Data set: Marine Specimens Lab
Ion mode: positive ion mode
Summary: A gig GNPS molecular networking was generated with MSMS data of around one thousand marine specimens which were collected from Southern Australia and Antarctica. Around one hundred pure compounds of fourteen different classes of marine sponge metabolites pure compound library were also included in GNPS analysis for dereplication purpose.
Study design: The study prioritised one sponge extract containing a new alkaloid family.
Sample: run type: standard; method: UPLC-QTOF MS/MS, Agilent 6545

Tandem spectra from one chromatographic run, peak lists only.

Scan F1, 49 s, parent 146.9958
Masse 102.091, Int. 100; Masse 102.113, Int. 6; Masse 103.005, Int. 17; Masse 105.003, Int. 25

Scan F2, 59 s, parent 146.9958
Masse 103.091, Int. 29; Masse 104.050, Int. 64; Masse 105.002, Int. 20; Masse 107.074, Int. 44; Masse 107.103, Int. 3; Masse 109.049, Int. 100

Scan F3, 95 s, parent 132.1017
Masse 115.053, Int. 100

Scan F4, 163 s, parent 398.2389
Masse 142.072, Int. 3; Masse 275.180, Int. 4; Masse 293.014, Int. 3; Masse 382.221, Int. 3; Masse 383.229, Int. 2; Masse 398.241, Int. 100

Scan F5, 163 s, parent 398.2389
Masse 221.015, Int. 8; Masse 262.018, Int. 7; Masse 313.172, Int. 4; Masse 384.212, Int. 16; Masse 396.397, Int. 2; Masse 398.242, Int. 100

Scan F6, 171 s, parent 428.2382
Masse 119.084, Int. 12; Masse 133.087, Int. 18; Masse 133.109, Int. 28; Masse 134.043, Int. 14; Masse 144.065, Int. 12; Masse 147.994, Int. 8; Masse 177.038, Int. 38; Masse 178.126, Int. 9; Masse 181.047, Int. 12; Masse 188.089, Int. 12; Masse 199.090, Int. 12; Masse 202.107, Int. 100; Masse 204.112, Int. 18; Masse 205.107, Int. 9; Masse 214.112, Int. 26; Masse 216.102, Int. 12; Masse 217.068, Int. 20; Masse 217.123, Int. 9; Masse 222.114, Int. 19; Masse 230.136, Int. 14; Masse 245.142, Int. 20; Masse 246.138, Int. 11; Masse 254.093, Int. 13; Masse 256.152, Int. 22; Masse 262.106, Int. 20; Masse 271.174, Int. 14; Masse 272.120, Int. 15; Masse 273.172, Int. 18; Masse 280.164, Int. 9; Masse 284.144, Int. 11; Masse 288.183, Int. 10; Masse 301.149, Int. 18; Masse 366.223, Int. 17; Masse 384.238, Int. 38; Masse 386.241, Int. 33; Masse 428.243, Int. 17

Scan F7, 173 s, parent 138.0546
Masse 137.892, Int. 100; Masse 138.054, Int. 64

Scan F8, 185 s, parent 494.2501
Masse 134.042, Int. 11; Masse 161.115, Int. 5; Masse 177.044, Int. 14; Masse 190.043, Int. 16; Masse 204.073, Int. 14; Masse 217.077, Int. 10; Masse 225.118, Int. 6; Masse 244.117, Int. 2; Masse 258.089, Int. 7; Masse 258.139, Int. 8; Masse 259.320, Int. 2; Masse 260.069, Int. 6; Masse 264.120, Int. 3; Masse 270.112, Int. 3; Masse 274.085, Int. 2; Masse 286.141, Int. 5; Masse 288.762, Int. 3; Masse 298.096, Int. 8; Masse 315.110, Int. 16; Masse 325.100, Int. 15; Masse 327.128, Int. 6; Masse 342.188, Int. 6; Masse 354.189, Int. 10; Masse 359.130, Int. 2; Masse 364.221, Int. 12; Masse 366.229, Int. 9; Masse 382.175, Int. 6; Masse 432.226, Int. 25; Masse 433.250, Int. 5; Masse 437.224, Int. 3; Masse 449.250, Int. 2; Masse 450.247, Int. 40; Masse 451.246, Int. 15; Masse 452.256, Int. 14; Masse 466.242, Int. 7; Masse 494.250, Int. 100

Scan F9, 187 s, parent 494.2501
Masse 133.045, Int. 12; Masse 135.044, Int. 21; Masse 136.010, Int. 5; Masse 149.006, Int. 22; Masse 150.032, Int. 6; Masse 152.055, Int. 34; Masse 160.116, Int. 25; Masse 164.016, Int. 35; Masse 177.042, Int. 12; Masse 178.047, Int. 9; Masse 184.088, Int. 16; Masse 228.085, Int. 24; Masse 243.069, Int. 20; Masse 243.154, Int. 21; Masse 246.054, Int. 27; Masse 247.069, Int. 31; Masse 271.118, Int. 16; Masse 271.147, Int. 13; Masse 285.136, Int. 5; Masse 298.088, Int. 11; Masse 309.146, Int. 11; Masse 324.898, Int. 5; Masse 328.134, Int. 24; Masse 341.190, Int. 27; Masse 343.140, Int. 34; Masse 344.198, Int. 15; Masse 346.189, Int. 12; Masse 354.148, Int. 10; Masse 409.232, Int. 17; Masse 422.261, Int. 18; Masse 423.260, Int. 8; Masse 439.207, Int. 15; Masse 450.249, Int. 77; Masse 451.252, Int. 10; Masse 476.232, Int. 6; Masse 494.248, Int. 100

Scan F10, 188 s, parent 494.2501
Masse 133.054, Int. 77; Masse 134.042, Int. 11; Masse 136.040, Int. 24; Masse 174.075, Int. 100; Masse 177.038, Int. 48; Masse 227.126, Int. 68; Masse 260.075, Int. 59; Masse 272.116, Int. 40; Masse 339.312, Int. 11; Masse 340.169, Int. 15; Masse 354.188, Int. 30; Masse 404.043, Int. 28; Masse 432.222, Int. 41; Masse 433.242, Int. 33; Masse 450.233, Int. 18; Masse 451.246, Int. 80; Masse 452.267, Int. 45

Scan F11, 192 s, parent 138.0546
Masse 137.904, Int. 100

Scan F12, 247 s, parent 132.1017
Masse 101.123, Int. 15; Masse 102.954, Int. 100
